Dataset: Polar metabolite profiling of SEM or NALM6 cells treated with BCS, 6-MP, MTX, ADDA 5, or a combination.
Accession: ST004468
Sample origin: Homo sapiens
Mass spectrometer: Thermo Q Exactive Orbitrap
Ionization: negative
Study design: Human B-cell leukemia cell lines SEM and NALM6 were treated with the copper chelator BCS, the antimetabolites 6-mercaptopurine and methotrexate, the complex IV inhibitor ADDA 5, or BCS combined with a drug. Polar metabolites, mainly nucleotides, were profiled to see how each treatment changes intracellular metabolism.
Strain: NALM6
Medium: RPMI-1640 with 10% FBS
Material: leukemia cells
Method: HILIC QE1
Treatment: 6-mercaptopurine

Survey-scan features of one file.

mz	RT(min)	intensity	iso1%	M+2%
146.966	0.08	6.5e5	-	-
75.009	0.11	8.2e5	-	-
257.982	0.11	3.8e5	-	-
94.981	0.33	2.4e6	3	1
138.020	0.33	2.0e6	-	-
169.992	0.33	1.7e6	-	-
146.966	0.33	6.0e5	-	-
135.030	0.35	1.8e6	-	-
129.019	0.35	9.3e5	-	-
136.040	0.48	7.4e5	-	-
85.004	0.50	9.5e5	-	-
257.982	0.50	8.1e5	15	9
105.019	0.53	2.2e6	-	-
88.004	0.53	1.1e6	-	-
94.981	0.55	3.3e6	3	3
106.996	0.55	9.2e5	7	-
364.991	0.55	3.7e5	-	-
80.965	0.58	1.4e6	-	-
73.017	0.63	2.7e6	-	-
169.992	0.63	2.4e6	-	-
103.004	0.63	6.7e5	-	-
85.005	0.65	1.5e6	-	-
76.988	0.68	3.0e6	-	-
115.004	0.68	1.3e6	5	-
174.017	0.68	8.1e5	-	-
257.982	0.93	8.9e5	15	17
105.019	1.05	2.2e6	-	-
147.030	1.05	1.9e6	-	-
197.003	1.41	6.3e5	-	-
85.004	1.52	1.4e6	-	-
98.025	1.54	6.2e5	-	-
111.020	1.54	5.2e5	-	-
114.020	1.54	3.8e5	-	-
99.020	1.57	4.3e5	-	-
105.019	1.60	2.0e6	4	-
75.009	1.60	8.8e5	-	-
74.025	1.60	6.5e5	-	-
134.047	1.60	6.2e5	-	-
129.031	1.60	5.4e5	-	-
128.035	1.62	4.9e6	6	-
135.030	1.62	2.5e6	-	-
172.958	1.62	6.5e5	-	-
885.551	1.89	4.8e6	57	-
788.546	1.89	2.3e6	54	-
883.536	1.89	1.2e6	52	-
747.520	1.89	1.0e6	57	-
812.546	1.89	8.1e5	61	-
786.531	1.89	8.0e5	46	-
861.551	1.89	8.0e5	-	-
835.535	1.89	7.3e5	81	-
834.530	1.89	6.4e5	-	-
810.531	1.89	6.0e5	-	-
863.565	1.89	6.0e5	-	-
857.520	1.89	5.0e5	-	-
155.993	1.92	6.2e6	7	-
245.972	1.92	6.0e6	8	-
394.966	1.92	5.7e6	17	-
138.020	1.92	4.9e6	-	-
394.007	1.92	4.7e6	-	-
275.980	1.92	4.2e6	-	-
485.993	1.92	3.9e6	18	-
654.304	1.92	3.8e6	27	-
265.148	1.92	3.6e6	13	-
438.992	1.92	3.5e6	21	-
484.306	1.92	3.4e6	24	-
325.185	1.92	3.2e6	16	-
281.249	1.92	2.9e6	26	-
123.999	1.92	2.9e6	-	-
352.971	1.92	2.9e6	-	-
447.135	1.92	2.9e6	24	-
311.169	1.92	2.9e6	23	-
391.025	1.92	2.7e6	20	-
154.981	1.92	2.4e6	-	-
227.202	1.92	2.4e6	-	-
420.034	1.92	2.2e6	17	-
279.160	1.92	1.9e6	15	-
365.989	1.92	1.8e6	-	-
241.218	1.92	1.7e6	-	-
268.983	1.92	1.6e6	-	-
106.996	1.92	1.5e6	-	-
388.061	1.92	1.5e6	-	-
233.972	1.92	1.3e6	-	-
506.979	1.92	1.3e6	-	-
760.515	1.92	1.2e6	38	-
341.061	1.92	1.2e6	-	-
269.249	1.92	1.2e6	-	-
284.260	1.92	1.1e6	-	-
94.753	1.92	1.1e6	-	-
305.993	1.92	1.1e6	-	-
312.291	1.92	1.1e6	-	-
297.154	1.92	1.1e6	-	-
434.309	1.92	1.0e6	-	-
163.077	1.92	9.9e5	-	-
337.013	1.92	9.9e5	-	-
339.200	1.92	9.8e5	-	-
154.996	1.92	9.5e5	-	-
253.218	1.92	9.1e5	-	-
534.303	1.92	9.1e5	-	-
201.982	1.92	9.0e5	-	-
416.948	1.92	8.6e5	-	-
851.000	1.92	8.6e5	-	-
482.255	1.92	8.4e5	78	-
456.963	1.92	8.4e5	-	-
410.979	1.92	8.1e5	-	-
456.274	1.92	7.7e5	-	-
248.080	1.92	7.6e5	-	-
626.272	1.92	7.3e5	-	-
185.987	1.92	7.3e5	-	-
441.975	1.92	7.1e5	-	-
318.980	1.92	7.0e5	-	-
269.213	1.92	7.0e5	-	-
336.013	1.92	6.9e5	-	-
328.286	1.92	6.9e5	-	-
138.986	1.92	6.8e5	-	-
229.977	1.92	6.7e5	-	-
298.943	1.92	6.3e5	-	-
303.233	1.92	6.2e5	-	-
297.244	1.92	6.1e5	-	-
396.003	1.92	6.1e5	-	-
878.973	1.92	5.8e5	-	-
393.770	1.92	5.3e5	-	-
316.011	1.92	5.1e5	-	-
184.979	1.92	4.8e5	-	-
380.035	1.92	4.6e5	-	-
282.281	1.92	4.4e5	-	-
473.284	1.92	4.4e5	-	-
717.299	1.92	4.4e5	-	-
166.054	1.92	4.3e5	-	-
317.143	1.92	4.1e5	-	-
221.155	1.92	3.8e5	-	-
165.020	1.92	3.7e5	-	-
248.973	1.92	3.6e5	-	-
750.545	1.92	3.6e5	-	-
682.013	1.94	2.2e6	-	-
289.998	1.94	1.9e6	-	-
698.007	1.94	1.2e6	-	-
395.001	1.94	8.5e5	-	-
426.988	1.94	4.3e5	-	-
289.024	1.94	3.9e5	-	-
349.031	1.94	3.9e5	-	-
154.003	1.95	1.1e6	-	-
179.017	1.95	9.0e5	-	-
122.991	1.95	8.7e5	-	-
135.986	1.95	6.7e5	-	-
214.000	1.95	6.3e5	-	-
107.991	1.95	6.1e5	-	-
182.028	1.95	4.1e5	-	-
260.993	1.97	2.6e6	12	6
224.003	1.97	2.3e6	-	-
226.009	1.97	9.9e5	-	-
394.966	2.00	6.3e6	-	-
152.989	2.00	4.7e6	-	-
351.979	2.00	4.6e6	14	11
276.988	2.00	4.4e6	17	10
308.982	2.00	3.8e6	19	-
408.981	2.00	3.7e6	13	-
335.009	2.00	3.6e6	-	-
180.013	2.00	3.3e6	-	-
820.572	2.00	3.0e6	46	-
171.139	2.00	2.9e6	-	-
199.170	2.00	2.6e6	14	-
277.181	2.00	2.6e6	23	-
456.975	2.00	2.1e6	23	45
792.541	2.00	2.1e6	-	-
259.985	2.00	1.9e6	-	-
244.009	2.00	1.9e6	-	-
393.023	2.00	1.8e6	-	-
185.969	2.00	1.8e6	-	-
766.542	2.00	1.8e6	-	-
257.982	2.00	1.7e6	-	-
212.002	2.00	1.7e6	-	-
349.978	2.00	1.6e6	-	-
846.588	2.00	1.6e6	-	-
168.966	2.00	1.4e6	-	-
815.029	2.00	1.4e6	-	-
226.007	2.00	1.3e6	-	-
193.008	2.00	1.3e6	-	-
455.972	2.00	1.3e6	-	-
168.984	2.00	1.3e6	-	-
366.982	2.00	1.3e6	-	-
334.002	2.00	1.3e6	-	-
94.114	2.00	1.3e6	-	-
239.129	2.00	1.3e6	-	-
290.991	2.00	1.1e6	-	-
89.025	2.00	9.9e5	-	-
363.978	2.00	9.8e5	-	-
185.155	2.00	9.7e5	-	-
503.975	2.00	9.7e5	-	-
94.113	2.00	9.3e5	-	-
332.976	2.00	9.3e5	-	-
251.096	2.00	9.1e5	-	-
213.186	2.00	8.8e5	-	-
382.998	2.00	8.6e5	-	-
722.514	2.00	8.5e5	-	-
305.019	2.00	8.1e5	-	-
105.751	2.00	7.9e5	-	-
269.140	2.00	7.5e5	-	-
230.994	2.00	7.5e5	-	-
164.018	2.00	6.9e5	-	-
151.981	2.00	6.8e5	-	-
226.003	2.00	6.5e5	-	-
195.139	2.00	6.5e5	-	-
318.999	2.00	6.4e5	-	-
226.034	2.00	6.4e5	-	-
325.166	2.00	6.3e5	-	-
295.155	2.00	6.2e5	-	-
271.228	2.00	6.0e5	-	-
249.150	2.00	6.0e5	-	-
223.134	2.00	5.9e5	-	-
299.260	2.00	5.6e5	-	-
764.525	2.00	5.4e5	-	-
354.102	2.00	5.2e5	-	-
241.181	2.00	5.2e5	-	-
288.016	2.00	5.0e5	-	-
193.160	2.00	5.0e5	-	-
370.006	2.00	4.9e5	-	-
832.985	2.00	4.6e5	-	-
227.998	2.00	4.5e5	-	-
289.981	2.00	4.5e5	-	-
243.160	2.00	4.2e5	-	-
209.155	2.00	4.1e5	-	-
150.015	2.00	4.0e5	-	-
324.091	2.00	4.0e5	-	-
236.105	2.00	4.0e5	-	-
247.171	2.00	3.8e5	-	-
244.018	2.00	3.7e5	-	-
167.017	2.00	3.7e5	-	-
334.033	2.03	1.3e6	-	-
255.114	2.03	1.2e6	-	-
321.002	2.03	5.8e5	-	-
322.981	2.03	3.7e5	-	-
639.900	2.05	4.7e5	27	-
410.997	2.05	3.9e5	-	-
257.982	2.08	2.0e6	20	-
239.060	2.08	6.0e5	-	-
350.985	2.08	5.8e5	-	-
448.308	2.10	4.1e5	21	-
286.066	2.10	4.0e5	-	-
138.002	2.11	3.9e6	-	-
289.102	2.11	2.9e6	12	-
135.030	2.11	2.4e6	-	-
373.073	2.11	2.4e6	32	-
770.056	2.11	2.3e6	30	-
376.062	2.11	2.3e6	-	-
332.072	2.11	1.7e6	16	-
457.054	2.11	1.4e6	29	-
229.959	2.11	1.3e6	-	-
584.358	2.11	7.1e5	-	-
140.018	2.11	6.6e5	-	-
177.092	2.11	6.3e5	-	-
556.327	2.11	5.6e5	-	-
439.057	2.11	4.9e5	-	-
396.961	2.11	4.8e5	-	-
213.150	2.11	4.7e5	-	-
330.056	2.11	4.2e5	-	-
253.145	2.11	3.8e5	-	-
143.108	2.13	4.4e6	7	-
242.052	2.13	4.3e6	13	4
123.015	2.13	3.0e6	-	-
212.012	2.13	2.5e6	-	-
124.023	2.13	1.3e6	-	-
249.088	2.13	1.3e6	13	-
221.082	2.13	9.2e5	-	-
173.118	2.13	8.9e5	-	-
214.009	2.13	8.0e5	-	-
211.098	2.13	7.4e5	-	-
211.134	2.13	4.9e5	-	-
205.160	2.13	4.3e5	-	-
76.970	2.13	4.1e5	-	-
199.134	2.13	3.8e5	-	-
122.007	2.13	3.8e5	-	-
223.029	2.13	3.7e5	-	-
96.970	2.13	3.7e5	-	-
151.010	2.16	4.4e6	-	-
316.040	2.16	3.7e6	15	5
150.002	2.16	2.6e6	-	-
171.103	2.16	2.0e6	-	-
212.075	2.16	1.9e6	13	-
120.999	2.16	1.4e6	-	-
152.018	2.16	1.4e6	-	-
448.083	2.16	1.3e6	15	-
106.041	2.16	9.4e5	-	-
185.118	2.16	6.9e5	-	-
153.013	2.16	5.8e5	-	-
219.078	2.16	5.6e5	-	-
364.990	2.16	5.1e5	-	-
137.007	2.16	4.5e5	-	-
582.342	2.16	4.2e5	-	-
378.023	2.18	4.2e6	18	-
693.110	2.18	1.2e6	44	11
360.031	2.18	1.0e6	17	-
359.172	2.18	3.9e5	-	-
272.051	2.19	4.6e6	12	8
129.092	2.19	4.5e6	-	-
254.052	2.19	4.2e6	5	7
228.161	2.19	3.2e6	13	-
284.050	2.19	3.0e6	13	-
165.041	2.19	2.7e6	-	-
254.023	2.19	2.0e6	13	31
409.047	2.19	1.7e6	17	-
362.046	2.19	1.7e6	17	-
277.083	2.19	1.4e6	14	-
288.045	2.19	1.4e6	17	-
318.056	2.19	1.3e6	17	-
381.982	2.19	1.2e6	7	12
366.023	2.19	1.1e6	15	-
279.045	2.19	1.0e6	-	-
429.088	2.19	1.0e6	20	-
393.982	2.19	9.7e5	-	-
135.056	2.19	9.5e5	-	-
527.035	2.19	8.6e5	28	-
438.992	2.19	8.4e5	22	7
255.061	2.19	8.2e5	15	-
167.038	2.19	6.3e5	-	-
300.045	2.19	6.3e5	-	-
534.084	2.19	5.4e5	22	-
314.061	2.19	4.9e5	-	-
392.056	2.19	4.7e5	14	-
224.039	2.19	4.6e5	-	-
479.091	2.19	4.4e5	-	-
149.010	2.19	4.3e5	-	-
239.546	2.19	4.1e5	-	-
304.023	2.19	4.0e5	-	-
167.005	2.19	3.9e5	-	-
338.100	2.23	4.4e5	-	-
323.035	2.24	2.6e6	13	-
164.059	2.24	2.3e6	-	-
232.073	2.24	1.5e6	9	-
458.068	2.24	1.4e6	21	-
260.050	2.24	1.2e6	-	-
400.062	2.24	1.0e6	14	-
245.972	2.24	9.6e5	-	-
348.067	2.24	9.3e5	19	-
584.110	2.24	7.7e5	29	-
157.087	2.24	7.5e5	-	-
304.040	2.24	7.3e5	12	-
267.063	2.24	7.3e5	-	-
430.072	2.24	6.6e5	24	-
386.083	2.24	6.2e5	20	-
183.103	2.24	6.0e5	-	-
526.166	2.24	5.8e5	29	-
246.089	2.24	5.8e5	-	-
547.954	2.24	5.5e5	-	-
428.056	2.24	5.1e5	23	-
241.145	2.24	4.4e5	-	-
295.899	2.24	4.1e5	-	-
414.078	2.24	4.0e5	-	-
504.073	2.24	4.0e5	20	-
520.068	2.24	3.7e5	22	-
73.017	2.27	4.8e6	-	-
76.988	2.27	2.6e6	-	-
103.004	2.27	6.6e5	-	-
174.017	2.27	5.4e5	-	-
122.025	2.32	6.0e6	-	-
134.049	2.32	4.3e6	-	-
167.046	2.32	3.9e6	-	-
396.034	2.32	3.8e6	17	9
95.025	2.32	3.5e6	-	-
112.040	2.32	3.4e6	-	-
491.106	2.32	3.4e6	25	-
135.064	2.32	3.1e6	-	-
226.018	2.32	3.0e6	-	-
181.062	2.32	2.9e6	-	-
94.030	2.32	2.8e6	-	-
422.997	2.32	2.6e6	18	-
115.077	2.32	2.6e6	-	-
123.057	2.32	2.5e6	-	-
123.020	2.32	2.5e6	-	-
88.988	2.32	1.5e6	-	-
111.056	2.32	1.5e6	-	-
165.031	2.32	1.5e6	-	-
471.993	2.32	1.4e6	-	-
135.014	2.32	1.4e6	-	-
107.025	2.32	1.2e6	-	-
245.972	2.32	1.2e6	-	-
323.035	2.32	1.2e6	-	-
86.025	2.32	1.1e6	-	-
267.099	2.32	1.1e6	14	-
428.002	2.32	1.1e6	20	-
339.084	2.32	9.5e5	-	-
197.996	2.32	9.0e5	-	-
517.979	2.32	9.0e5	-	-
267.063	2.32	8.7e5	18	-
82.030	2.32	8.4e5	-	-
84.046	2.32	7.7e5	-	-
197.057	2.32	7.5e5	-	-
505.122	2.32	6.6e5	-	-
277.083	2.32	6.5e5	-	-
153.031	2.32	6.3e5	-	-
108.033	2.32	6.2e5	-	-
287.053	2.32	6.1e5	-	-
168.030	2.32	5.3e5	-	-
153.067	2.32	5.2e5	-	-
135.040	2.32	5.1e5	-	-
174.067	2.32	4.9e5	-	-
124.040	2.32	4.9e5	-	-
96.009	2.32	4.9e5	-	-
336.978	2.32	4.7e5	-	-
84.009	2.32	4.7e5	-	-
225.034	2.32	4.6e5	-	-
